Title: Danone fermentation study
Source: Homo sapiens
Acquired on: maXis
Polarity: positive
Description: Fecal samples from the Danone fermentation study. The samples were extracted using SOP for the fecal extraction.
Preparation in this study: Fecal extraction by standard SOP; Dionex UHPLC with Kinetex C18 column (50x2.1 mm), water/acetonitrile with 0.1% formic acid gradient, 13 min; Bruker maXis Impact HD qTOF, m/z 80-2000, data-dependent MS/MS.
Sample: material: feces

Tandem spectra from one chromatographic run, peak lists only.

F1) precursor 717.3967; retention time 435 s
- 30-100%: 337.1052
- 5-30%: 338.1075,403.2830,715.4673
- 0-5%: 184.0721,242.2893,365.1326,523.3566,707.4893,714.4520

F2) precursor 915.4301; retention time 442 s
- 30-100%: 601.3107
- 5-30%: 259.0388,315.0965,545.2507,602.3175
- 0-5%: 179.0684,499.2478,603.3187,677.9874,911.6226

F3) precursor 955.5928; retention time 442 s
- 30-100%: 601.3135,602.3176
- 5-30%: 315.0950,472.1772,499.2383,951.6188,952.5973,952.6804,953.4788
- 0-5%: 179.0769

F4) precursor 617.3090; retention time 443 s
- 30-100%: 614.4299,617.3067
- 5-30%: 187.1033,262.1135,270.1476,317.1831,401.2900,600.4363,613.4023,615.3589

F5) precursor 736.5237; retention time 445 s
- 30-100%: 556.4659,557.4595,574.4746,575.4692
- 5-30%: 163.0771,172.0987,337.1033,365.1388,733.4659,733.5117

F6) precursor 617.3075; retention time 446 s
- 30-100%: 617.3063
- 5-30%: 179.0672,259.0371,269.1399,315.0938,389.1682,401.2868,613.9281,614.4167,615.4210

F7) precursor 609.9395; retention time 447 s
- 30-100%: 81.0309,101.0709,117.0924,175.1352,180.9899,233.1757,465.3488,601.4359,601.9117,608.3746

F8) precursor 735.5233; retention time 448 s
- 30-100%: 735.5192
- 5-30%: 85.1024,172.1009,337.1060,375.2938,689.4383,731.5179,732.5141,732.5773,733.4753

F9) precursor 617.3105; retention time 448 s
- 30-100%: 617.3090
- 5-30%: 179.0675,259.0365,275.0255,315.0927,389.1709,543.2350,561.2429,613.9305,615.3896

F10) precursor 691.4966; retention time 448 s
- 30-100%: 691.5012
- 5-30%: 337.1076,338.1112,521.3668,683.9622,688.4540,688.5519,689.3663
- 0-5%: 569.3159,689.4612

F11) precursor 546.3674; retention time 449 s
- 30-100%: 177.0526,179.0738,223.0606,251.0554,325.1272,381.1895,455.2681
- 5-30%: 269.0681,307.1176,382.1919

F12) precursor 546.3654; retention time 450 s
- 30-100%: 177.0554,207.0678,223.0607,251.0569,381.1911,455.2679
- 5-30%: 179.0690,325.1310,382.1995,543.3907

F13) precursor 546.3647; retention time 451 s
- 30-100%: 177.0563,223.0610,251.0548,325.1279,381.1933,455.2625,543.3879
- 5-30%: 205.0480,269.0648,544.3965

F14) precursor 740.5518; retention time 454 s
- 30-100%: 309.2794,740.5573
- 5-30%: 133.0854,177.1117,310.2819,337.0999,729.4583,729.9614,737.4755,738.4914

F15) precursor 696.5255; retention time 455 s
- 30-100%: 309.2791,696.5322
- 5-30%: 310.2840,311.2865,337.1006,407.2516,679.4459,680.4940,685.4342,693.9475

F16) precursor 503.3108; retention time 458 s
- 30-100%: 503.3098
- 5-30%: 201.0803,227.1264,245.1366,309.2736,313.2797,483.3687,500.3776,501.3642,501.3935

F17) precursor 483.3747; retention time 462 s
- 30-100%: 483.3787
- 5-30%: 481.3619
- 0-5%: 95.0862,125.0947,147.1182,171.1000,189.1150,227.1264,239.2560,467.3724

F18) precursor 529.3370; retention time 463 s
- 30-100%: 251.0531,269.0627,325.1284,381.1883
- 5-30%: 195.0658,223.0588,326.1345,339.2921,455.2639,526.3767

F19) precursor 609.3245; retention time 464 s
- 30-100%: 533.3613,597.3792,597.8861,598.3734,607.4099,609.3234
- 5-30%: 167.1861,215.1711,339.3021,606.4216

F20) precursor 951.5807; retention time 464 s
- 30-100%: 951.5767
- 0-5%: 141.1701,162.1233,423.0460,493.3333,523.3641,623.4850,721.2331,731.4986,949.6176

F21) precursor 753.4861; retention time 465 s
- 30-100%: 753.4936
- 5-30%: 161.9864,287.1751,323.0887,335.2596,367.1067,401.2819,446.3197,732.5158,751.4507

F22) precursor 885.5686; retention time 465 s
- 30-100%: 489.3422,885.5693
- 5-30%: 323.0848,367.1126,411.1256,445.3190,455.1699,533.3628,534.3766,882.5968

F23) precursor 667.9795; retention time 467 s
- 30-100%: 302.2028,323.2977,365.1320,401.2887,665.4370,667.9772
- 5-30%: 117.0906,233.1754,357.2704,665.5059

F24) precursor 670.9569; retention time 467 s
- 30-100%: 670.9619
- 5-30%: 186.1247,244.1653,663.3931,667.4626,667.5125,667.9776,668.4872,668.5146,668.9767

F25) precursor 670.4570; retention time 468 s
- 30-100%: 670.4569
- 5-30%: 117.0915,215.1458,244.1638,365.1364,667.4611,667.5136,667.9693,668.4807,668.5164

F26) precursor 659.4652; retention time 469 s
- 30-100%: 117.0913,175.1330,215.1470
- 5-30%: 157.1033,186.1245,233.1742,273.1872,302.2081,621.4139,643.4543

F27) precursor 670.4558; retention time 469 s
- 30-100%: 670.4588
- 5-30%: 117.0895,175.1359,186.1263,215.1489,659.4706,667.5141,667.9873,668.4830,668.5130

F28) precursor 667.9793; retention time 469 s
- 30-100%: 186.1257,665.4390,666.4357,667.9769
- 5-30%: 117.0887,215.1485,325.2044,331.2216,357.2626,659.4703

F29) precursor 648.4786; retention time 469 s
- 30-100%: 117.0916,175.1341,337.1043
- 5-30%: 108.0865,137.1109,146.1079,204.1530,233.1891,291.2134,338.1143

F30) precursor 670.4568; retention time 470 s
- 30-100%: 670.4552
- 5-30%: 117.0897,186.1278,302.2091,365.1368,389.2582,667.5113,667.9788,668.5013
- 0-5%: 175.1326

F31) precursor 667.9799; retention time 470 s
- 30-100%: 117.0907,175.1316,665.4387,666.4461,667.9767
- 5-30%: 244.1676,273.1953,302.2011,331.2317,357.2646

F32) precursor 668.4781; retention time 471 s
- 30-100%: 117.0899,665.4329,666.4385,668.4811
- 5-30%: 175.1325,186.1205,323.0885,325.1967,365.1324,659.9711

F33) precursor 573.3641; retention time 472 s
- 30-100%: 165.0174,257.0303
- 5-30%: 139.0368,183.0284,211.0240,239.0182,313.0895,369.1599,443.2258,499.2960

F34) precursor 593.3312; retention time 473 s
- 30-100%: 593.3251
- 5-30%: 133.0825,257.0249,421.3465,481.2060,499.2920,537.2211,537.2823,539.2921,591.4077

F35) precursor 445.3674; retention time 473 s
- 30-100%: 445.3705
- 5-30%: 111.1160,119.0852,185.1310,199.1538,273.1887,287.2100,427.3439,443.2986,443.3288

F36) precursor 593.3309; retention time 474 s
- 30-100%: 591.3973,593.3361
- 5-30%: 101.0617,125.0999,279.2303,310.3119,421.3471,537.2819,551.3698,590.4371

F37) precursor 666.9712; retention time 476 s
- 30-100%: 665.4376
- 5-30%: 243.1552,279.0578,295.2248,327.1468,357.2609,365.1304,401.2971,663.4449,666.9742

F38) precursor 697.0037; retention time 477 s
- 30-100%: 117.0901,186.1358,215.0730,679.4087,688.9938,690.9432,693.4157,693.5087,694.4905,695.4442

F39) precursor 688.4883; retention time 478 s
- 30-100%: 117.0902,175.1342,186.1266,197.0089,233.1730,244.1699,479.2748,685.4954,686.6230,688.4852

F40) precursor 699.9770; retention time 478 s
- 30-100%: 699.9799
- 5-30%: 117.0912,142.9516,215.0211,459.3336,540.4572,599.4131,697.0004,697.4913,698.0016

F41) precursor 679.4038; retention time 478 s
- 30-100%: 117.0925,337.1038,365.1341,679.4090
- 5-30%: 175.1305,233.1771,262.1955,338.1057,677.3854,677.4208

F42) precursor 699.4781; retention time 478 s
- 30-100%: 699.4747
- 5-30%: 117.0921,165.0158,175.1328,459.3227,505.3322,697.0052,697.4993
- 0-5%: 186.1226,688.9867

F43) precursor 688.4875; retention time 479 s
- 30-100%: 117.0904,175.1315
- 5-30%: 81.0313,99.0814,157.1036,186.1239,215.1447,233.1747,497.2842,621.4157

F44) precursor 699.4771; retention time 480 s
- 30-100%: 699.4791
- 5-30%: 117.0906,175.1303,186.1252,215.1438,244.1644,697.0009,697.5076
- 0-5%: 99.0692,696.4752

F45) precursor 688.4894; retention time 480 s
- 30-100%: 117.0904,175.1349,186.1258,233.1751,273.1873,447.2965
- 5-30%: 99.0798,118.0959,291.2195,389.2568

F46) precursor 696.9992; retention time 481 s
- 30-100%: 117.0923,175.1350,186.1235,273.1885,389.2621,688.4926,694.5265,697.0078
- 5-30%: 306.9812,688.9926

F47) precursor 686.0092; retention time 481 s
- 30-100%: 81.0310,117.0908,175.1344,186.1260,215.1456,233.1756,244.1687
- 5-30%: 273.1881,389.2517,447.2903

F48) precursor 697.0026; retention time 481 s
- 30-100%: 117.0901,175.1346,186.1236,273.1927,311.2958,697.0034
- 5-30%: 244.1649,273.1525,331.2314,679.4529

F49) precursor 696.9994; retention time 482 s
- 30-100%: 117.0905,186.1234,215.1459,311.2917,389.2684,621.4193,680.4623,694.5244,697.0021
- 5-30%: 688.4837

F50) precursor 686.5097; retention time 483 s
- 30-100%: 115.0736,117.0907,175.1329,186.1252,215.1449,233.1760,244.1652,387.2441,563.3771
- 5-30%: 157.1034

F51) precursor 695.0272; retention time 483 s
- 30-100%: 101.0998,117.0910,175.1354,244.1652,273.1819,331.2201,691.4583,691.4934,693.4614,693.5058

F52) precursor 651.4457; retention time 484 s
- 30-100%: 337.1065
- 5-30%: 95.0867,338.1036,339.1097,637.5048,648.4513,648.8847,649.4308,649.4900,651.4384

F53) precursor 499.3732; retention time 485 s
- 30-100%: 499.3768
- 5-30%: 497.3553
- 0-5%: 109.1012,145.0791,192.1085,212.2423,360.3222,379.2891,383.2794,443.2772

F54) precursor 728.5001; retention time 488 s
- 30-100%: 728.4955
- 5-30%: 117.0891,175.1311,187.0860,227.1328,724.6116,725.4857,725.5935,726.0179,726.5240

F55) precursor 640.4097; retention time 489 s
- 30-100%: 87.0436,640.4081
- 5-30%: 81.0325,200.1231,229.1415,325.2000,337.1040,637.3871,637.9270,638.4527

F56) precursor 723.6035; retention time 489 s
- 30-100%: 175.1327,720.4822,723.6063
- 5-30%: 117.0920,127.1513,186.1219,233.1745,273.1878,621.3233,721.4924

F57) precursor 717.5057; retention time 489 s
- 30-100%: 81.0304,99.0813,117.0919,175.1330,186.1269,215.1454,233.1749,244.1605,715.4641,715.5096

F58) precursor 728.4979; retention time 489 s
- 30-100%: 728.4990
- 5-30%: 387.2385,724.6033,724.9855,725.4008,725.4827,726.0227,726.5175
- 0-5%: 186.1234,724.4629

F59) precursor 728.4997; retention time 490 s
- 30-100%: 728.5000
- 5-30%: 117.0874,175.1324,726.0170,726.5193
- 0-5%: 244.1687,337.1028,679.4576,724.6096,725.4843

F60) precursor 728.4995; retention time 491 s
- 30-100%: 728.5008
- 5-30%: 117.0919,175.1349,215.1454,302.2031,447.2955,726.0184,726.5244
- 0-5%: 717.5015,725.4742
